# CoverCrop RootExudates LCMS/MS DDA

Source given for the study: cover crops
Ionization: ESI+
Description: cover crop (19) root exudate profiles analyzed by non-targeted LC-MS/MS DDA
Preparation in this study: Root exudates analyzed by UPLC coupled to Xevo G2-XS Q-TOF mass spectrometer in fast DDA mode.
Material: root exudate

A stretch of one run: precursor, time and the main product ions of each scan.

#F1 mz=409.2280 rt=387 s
major [> 15 %]: [409.226	369.205	351.219	335.210	329.196	328.128	310.243	309.171	297.141	271.063	255.161	237.924	225.093	191.185	161.136	161.090	155.116	149.136]

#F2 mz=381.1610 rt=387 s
major [> 15 %]: [364.272	321.261	321.247	302.198	291.168	277.225	277.157	273.216	254.884	253.076	249.158	242.153	237.105	198.062	189.061	185.140	167.121	123.116]

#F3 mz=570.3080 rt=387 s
major [> 15 %]: [551.310	551.212	547.966	541.795	529.296	525.075	456.302	450.250	441.201	436.791	434.185	419.232	413.124	354.222	282.116	249.157	228.116	121.085]

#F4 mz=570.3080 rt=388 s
major [> 15 %]: [553.123	542.278	535.329	526.298	497.210	488.055	473.473	453.740	450.329	430.171	413.133	411.146	410.723	401.046	378.195	359.159	347.986	339.125]

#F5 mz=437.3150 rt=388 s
major [> 15 %]: [420.337	419.331	402.336	361.293	339.281	297.224	285.230	283.210	257.193	241.200	227.185	201.161	191.146	183.130	161.132	139.113	121.107	119.084]

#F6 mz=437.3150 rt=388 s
major [> 15 %]: [419.333	361.286	355.277	311.243	271.203	267.218	255.217	215.185	189.167	186.140	171.115	161.131	147.122	145.105	133.105	123.113	121.102	109.103]

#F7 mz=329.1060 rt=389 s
major [> 15 %]: [297.115	296.037	289.213	288.236	229.151	214.102	213.053	203.158	202.069	201.138	156.094	141.108	137.094	133.089	129.072	124.992	121.075	93.075]

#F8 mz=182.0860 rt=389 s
minor [≤ 15 %]: [166.086	165.078	155.055	154.078	142.077	139.057	127.054	91.055]
major [> 15 %]: [168.095	167.087	155.090	155.081	153.072	152.064	141.076	141.067	128.061	115.052]

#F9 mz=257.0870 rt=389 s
minor [≤ 15 %]: [178.079	167.093]
major [> 15 %]: [193.105	183.118	171.082	168.092	157.102	155.094	155.085	143.086	142.078	131.086	129.072	128.061	117.070	105.071	105.036	91.056]

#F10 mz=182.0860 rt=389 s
minor [≤ 15 %]: [165.079	128.067	128.061	100.958	97.974]
major [> 15 %]: [168.100	168.089	167.088	167.082	165.068	155.087	154.076	153.070	152.067	142.080	141.074	141.069	115.056]

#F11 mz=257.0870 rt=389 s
major [> 15 %]: [183.118	178.079	168.096	155.086	153.072	143.091	143.083	142.075	141.072	131.086	129.068	128.062	117.071	115.060	111.077	105.072	105.037	91.055]

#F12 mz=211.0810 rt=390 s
major [> 15 %]: [197.094	196.091	193.100	181.074	181.063	178.087	178.076	168.098	168.063	167.086	165.070	155.090	155.081	154.077	153.069	152.062	141.070	115.059]

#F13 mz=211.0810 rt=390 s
major [> 15 %]: [196.085	195.083	193.103	181.065	178.079	168.091	168.053	167.095	167.085	165.073	155.086	154.081	153.071	152.063	142.076	141.070	140.064	115.058]

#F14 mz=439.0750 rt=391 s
major [> 15 %]: [421.359	421.255	381.186	295.193	266.116	251.114	251.094	251.084	229.056	215.186	207.066	204.051	193.053	171.008	149.029	149.023	131.082	109.104]

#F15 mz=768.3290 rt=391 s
minor [≤ 15 %]: [651.265	561.256	522.205	516.234	486.183	421.153	416.172	416.157	398.147	270.103	270.093	251.082	225.068	209.095]
major [> 15 %]: [768.336	560.252	515.228	269.093]

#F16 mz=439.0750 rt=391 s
major [> 15 %]: [431.795	421.257	398.070	396.208	380.242	267.193	265.108	251.092	229.049	215.095	215.042	207.067	193.051	159.129	154.149	149.027	121.110	114.094]

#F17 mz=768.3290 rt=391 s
minor [≤ 15 %]: [750.333	561.256	522.213	522.192	516.245	516.225	504.194	421.149	416.169	416.152	398.154	270.096	251.081	209.095]
major [> 15 %]: [768.337	560.251	515.232	269.092]

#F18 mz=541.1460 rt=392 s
minor [≤ 15 %]: [524.269	436.128	364.222	353.039	351.654	335.120	277.060	266.118	266.106	207.065	150.023	149.021	129.054	103.040	89.060]
major [> 15 %]: [295.123	265.108	149.030]

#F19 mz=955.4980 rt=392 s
minor [≤ 15 %]: [810.442	648.380	647.380	630.367	629.369	612.362	611.372	611.354	472.353	435.328]
major [> 15 %]: [471.346	454.339	453.337]

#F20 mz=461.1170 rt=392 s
minor [≤ 15 %]: [444.240	403.100	266.114	237.088	207.074	197.048	189.061	189.054	149.019]
major [> 15 %]: [265.107	207.065]

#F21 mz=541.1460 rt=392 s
minor [≤ 15 %]: [518.720	483.127	424.206	421.045	335.109	287.166	278.083	207.076	189.059	161.126	143.048	99.050]
major [> 15 %]: [295.120	265.109	207.065	149.024]

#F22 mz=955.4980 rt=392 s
minor [≤ 15 %]: [810.436	648.383	647.382	630.375	629.367	617.409	612.362	472.351	436.331	435.326]
major [> 15 %]: [611.360	471.348	454.342	453.336]

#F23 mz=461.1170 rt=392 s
minor [≤ 15 %]: [403.096	345.191	266.113	208.068	189.056	149.025]
major [> 15 %]: [265.107	207.065]

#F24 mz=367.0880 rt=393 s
major [> 15 %]: [326.186	310.287	281.094	268.226	256.165	197.117	185.120	175.121	173.130	143.055	142.935	140.079	133.104	109.106	101.057	100.115	94.069	84.077]

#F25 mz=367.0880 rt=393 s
major [> 15 %]: [349.239	327.173	321.172	307.159	285.162	267.153	263.149	197.123	197.111	182.189	173.138	151.075	149.131	140.141	133.100	123.080	109.027	79.057]

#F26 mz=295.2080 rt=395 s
minor [≤ 15 %]: [197.138	195.153	168.139	115.062	96.047	83.085]
major [> 15 %]: [196.134	114.055	86.061]

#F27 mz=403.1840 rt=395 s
major [> 15 %]: [385.197	345.194	322.201	322.173	294.248	287.118	286.210	286.082	278.065	277.125	258.112	247.073	220.154	213.195	201.122	161.143	145.102	135.091]

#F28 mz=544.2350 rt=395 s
minor [≤ 15 %]: [535.270	526.413	499.183	450.342	447.256	428.198	425.316	375.224	371.089	287.113	275.203	159.027	146.056	145.046	141.013]
major [> 15 %]: [316.120	315.112	287.125]

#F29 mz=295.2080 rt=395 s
minor [≤ 15 %]: [295.207	195.147	169.030	168.895	168.142	168.134	133.100	96.043	87.067	86.065	86.059	83.088]
major [> 15 %]: [196.135	114.055]

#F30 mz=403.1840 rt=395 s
major [> 15 %]: [385.186	381.309	345.119	322.197	321.219	321.158	303.089	299.105	280.091	264.143	231.215	221.111	219.168	210.977	159.126	147.118	135.121	125.062]

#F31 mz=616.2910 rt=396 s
minor [≤ 15 %]: [424.362	406.359	284.706	217.202	205.195	203.183	189.165	159.029	85.034]
major [> 15 %]: [423.365	405.353	275.704	275.200	145.051	129.054	127.040	109.102	85.028]

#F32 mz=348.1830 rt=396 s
major [> 15 %]: [331.185	330.185	315.148	307.147	303.196	291.170	275.172	262.102	248.204	239.136	224.992	215.026	210.164	188.128	165.906	162.098	159.005	91.057]

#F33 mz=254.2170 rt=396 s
minor [≤ 15 %]: [239.167	238.164	224.143	211.141	210.127	158.104	129.070	110.108	107.090	95.086	91.056	83.086	81.071	55.053]
major [> 15 %]: [172.176	172.167	109.101	100.113]

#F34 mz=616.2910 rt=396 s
minor [≤ 15 %]: [550.389	405.363	284.204	217.194	205.158	203.179	189.166	159.031	141.019	129.052	127.036]
major [> 15 %]: [424.373	423.365	275.708	275.200	145.051	129.060	85.027]

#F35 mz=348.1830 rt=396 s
major [> 15 %]: [331.189	307.119	267.100	266.221	266.112	261.182	256.141	241.193	233.155	229.197	212.114	201.098	177.071	157.135	151.076	132.077	107.040	99.039]

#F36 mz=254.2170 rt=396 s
minor [≤ 15 %]: [240.163	225.151	225.141	211.138	210.122	110.111	83.080	79.057	70.067	55.059]
major [> 15 %]: [239.169	172.168	109.107	109.102	100.112	95.085	81.071	67.061]

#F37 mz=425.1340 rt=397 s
major [> 15 %]: [385.162	368.122	367.116	365.203	353.212	334.254	279.177	263.138	262.158	247.074	247.059	219.106	163.153	112.111	105.073	100.122	91.064	71.084]

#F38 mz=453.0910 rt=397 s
minor [≤ 15 %]: [435.329	374.146	324.091	283.193	266.108	265.100	247.058	230.058	208.074	171.005	164.926	113.098	91.066]
major [> 15 %]: [265.116	229.048	207.065	149.030	149.021]

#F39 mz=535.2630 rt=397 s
major [> 15 %]: [528.218	523.928	517.176	512.747	476.152	462.205	450.220	448.885	419.291	415.130	408.114	379.764	320.006	302.144	292.060	291.159	215.109	210.155]

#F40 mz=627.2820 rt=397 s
major [> 15 %]: [612.229	579.292	564.431	518.190	501.161	454.120	439.723	376.234	347.216	265.114	265.099	244.163	229.042	220.165	213.158	173.069	127.049	121.095]

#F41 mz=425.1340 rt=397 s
major [> 15 %]: [387.231	381.171	367.117	325.185	308.213	297.047	296.253	247.063	238.150	225.113	225.054	223.067	219.101	201.057	199.187	189.161	123.091	100.113]

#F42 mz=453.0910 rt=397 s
minor [≤ 15 %]: [423.242	397.303	327.076	308.987	265.114	247.069	208.072	179.115	159.132	145.110	121.035	99.042]
major [> 15 %]: [229.057	229.047	207.069	207.061	171.007	149.023]

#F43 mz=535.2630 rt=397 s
major [> 15 %]: [518.343	518.224	505.261	490.261	481.201	480.792	477.274	426.760	423.368	421.126	386.076	347.208	211.093	207.083	193.047	175.111	156.107	133.984]

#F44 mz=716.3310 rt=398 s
minor [≤ 15 %]: [698.327	513.250	484.254	467.232	449.228	449.213	417.160	282.133	253.136]
major [> 15 %]: [512.249	281.128]

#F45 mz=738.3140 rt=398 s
minor [≤ 15 %]: [553.256	552.244]
major [> 15 %]: [738.322]

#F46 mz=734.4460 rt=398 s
minor [≤ 15 %]: [450.224	293.170	249.130	231.168	231.120	177.116]
major [> 15 %]: [734.450	717.427	662.273	642.271	512.257	381.209	378.183	281.133	249.142	133.084	99.092	99.043]

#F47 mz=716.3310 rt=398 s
minor [≤ 15 %]: [698.335	530.242	513.256	502.244	484.255	468.233	467.229	449.220	417.153	282.132	253.134]
major [> 15 %]: [512.248	281.128]

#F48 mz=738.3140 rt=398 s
minor [≤ 15 %]: [553.237	552.256	552.236]
major [> 15 %]: [738.322]

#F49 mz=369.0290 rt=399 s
minor [≤ 15 %]: [351.048	324.148	322.249	288.103	266.234	249.141	207.101	190.026	182.152	179.040	165.987	165.092	151.077	145.062	123.042	107.085]
major [> 15 %]: [329.148	329.135]

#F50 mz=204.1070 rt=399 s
minor [≤ 15 %]: [186.053	164.056	164.005	147.080	134.110	133.068	116.067	93.072	92.056	83.084	79.051	77.045	77.038	70.069]
major [> 15 %]: [122.060	105.040	105.034	79.057]

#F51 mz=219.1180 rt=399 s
minor [≤ 15 %]: [201.043	194.083	163.142	161.138	146.100	131.091	120.042	120.030	115.056	107.088	92.062	83.086	83.018	79.054]
major [> 15 %]: [137.073	94.072	94.065	77.037]

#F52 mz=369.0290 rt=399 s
minor [≤ 15 %]: [352.066	317.209	313.238	288.093	287.134	285.143	283.091	245.010	238.880	216.144	194.121	190.031	181.156	137.058	115.013	114.104]
major [> 15 %]: [329.136	190.022]

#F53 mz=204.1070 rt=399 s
minor [≤ 15 %]: [190.075	176.063	164.060	163.051	162.079	162.053	161.044	157.100	135.045	115.054	106.038	83.084	80.056]
major [> 15 %]: [122.065	122.057	105.033	79.056	77.040]

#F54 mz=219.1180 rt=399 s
minor [≤ 15 %]: [202.083	176.104	173.138	159.094	137.082	106.070	101.041	93.061	91.054	84.043	83.089	83.013	81.041	55.056]
major [> 15 %]: [120.049	94.073	94.064	77.038]

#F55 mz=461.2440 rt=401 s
minor [≤ 15 %]: [425.248	407.188	390.251	380.048	330.182	256.098	235.025	191.113	179.027	107.095	72.087]
major [> 15 %]: [443.828	389.255	380.067	371.242	339.031	265.103	207.067]

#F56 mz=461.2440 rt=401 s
minor [≤ 15 %]: [415.339	380.073	375.162	339.211	337.161	329.200	276.174	261.180	251.098	236.946	194.099	152.080]
major [> 15 %]: [425.247	389.254	389.240	380.063	379.166	172.085]

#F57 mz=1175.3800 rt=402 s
major [> 15 %]: [1166.004	986.278	985.803	985.770	985.275	797.219	796.701	796.299	796.219	791.231	407.108]

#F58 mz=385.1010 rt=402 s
minor [≤ 15 %]: [315.106	285.164	231.140	205.136	203.963	184.170	166.124	126.097	123.005	100.115	88.121]
major [> 15 %]: [220.984	220.971	202.963]

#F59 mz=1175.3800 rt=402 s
major [> 15 %]: [986.275	985.787	985.294	801.193	797.712	796.209	791.229	788.237	407.112	401.094]

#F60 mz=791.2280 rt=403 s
minor [≤ 15 %]: [408.114]
major [> 15 %]: [791.233	407.111]

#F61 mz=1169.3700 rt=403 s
minor [≤ 15 %]: [979.781	808.213	807.208	792.229	792.210	790.736	790.230	788.723	785.210	781.739	781.236	408.110	407.109]
major [> 15 %]: [981.283	980.787	980.286	791.730	791.233]

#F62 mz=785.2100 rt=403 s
minor [≤ 15 %]: [745.181	705.158	705.135	704.145	659.159	622.062	621.060	604.069	603.069	575.944	557.458	538.981	456.910	423.091	412.917	407.111]
major [> 15 %]: [785.214	703.141]

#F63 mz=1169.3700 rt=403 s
minor [≤ 15 %]: [981.798	981.765	981.300	981.269	972.802	807.227	807.187	792.248	792.220	791.717	790.221	781.245	408.113	407.112]
major [> 15 %]: [980.780	980.283	791.741	791.232]

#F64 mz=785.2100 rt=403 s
minor [≤ 15 %]: [704.141	704.111	659.138	622.067	621.059	603.064	592.997	585.108	577.067	538.984	520.975	495.008	452.354	407.112	220.965	210.147]
major [> 15 %]: [785.214	703.139]

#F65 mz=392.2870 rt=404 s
minor [≤ 15 %]: [375.257	375.213	352.125	310.192	306.171	293.242	292.232	292.221	291.179	276.168	274.097	254.200	211.067	166.096	114.127	89.058]
major [> 15 %]: [310.238	149.024]

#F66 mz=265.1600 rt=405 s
minor [≤ 15 %]: [251.163	250.164	236.142	222.132	184.118	183.121	183.111	170.105	149.024	103.060	102.044	55.054]
major [> 15 %]: [101.035	83.086]

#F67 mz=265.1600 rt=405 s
minor [≤ 15 %]: [210.133	183.113	138.057	136.932	102.034	83.091	83.085	71.054	55.056]
major [> 15 %]: [101.035]

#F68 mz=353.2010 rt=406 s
major [> 15 %]: [335.188	313.161	313.102	307.191	267.159	266.143	261.153	253.114	250.166	247.143	237.149	225.074	212.201	199.092	195.109	179.117	147.123	131.087]

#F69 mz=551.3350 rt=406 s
minor [≤ 15 %]: [534.306	534.217	466.197	419.716	397.232	365.807	323.186	319.197	288.176	253.123	229.051	180.085	163.121	73.033]
major [> 15 %]: [551.327	288.189	287.180	287.166]

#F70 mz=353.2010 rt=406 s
major [> 15 %]: [335.194	313.160	313.110	313.092	291.115	272.065	266.139	253.154	246.203	233.154	224.186	221.152	212.197	208.188	195.101	181.118	171.118	113.068]

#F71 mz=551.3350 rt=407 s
minor [≤ 15 %]: [551.343	534.792	513.900	511.243	489.314	461.239	460.188	439.748	421.012	379.205	379.101	363.183	207.133	189.090	121.076]
major [> 15 %]: [288.182	287.176	287.166]

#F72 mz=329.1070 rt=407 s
minor [≤ 15 %]: [289.163	270.117	249.131	248.191	246.146	246.133	202.084	195.109	163.116	152.103	129.030	93.074]
major [> 15 %]: [289.191	288.177	269.129	269.117	247.136	247.109]

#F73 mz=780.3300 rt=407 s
minor [≤ 15 %]: [763.343	762.331	561.257	532.263	516.240	516.207	516.187	465.116	433.156	416.148	398.156	269.115	251.083	221.097]
major [> 15 %]: [560.248	515.231	270.099	269.092]

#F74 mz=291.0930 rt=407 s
minor [≤ 15 %]: [186.101	161.096	149.110	145.067	106.039	77.038]
major [> 15 %]: [185.097	173.060	105.034]
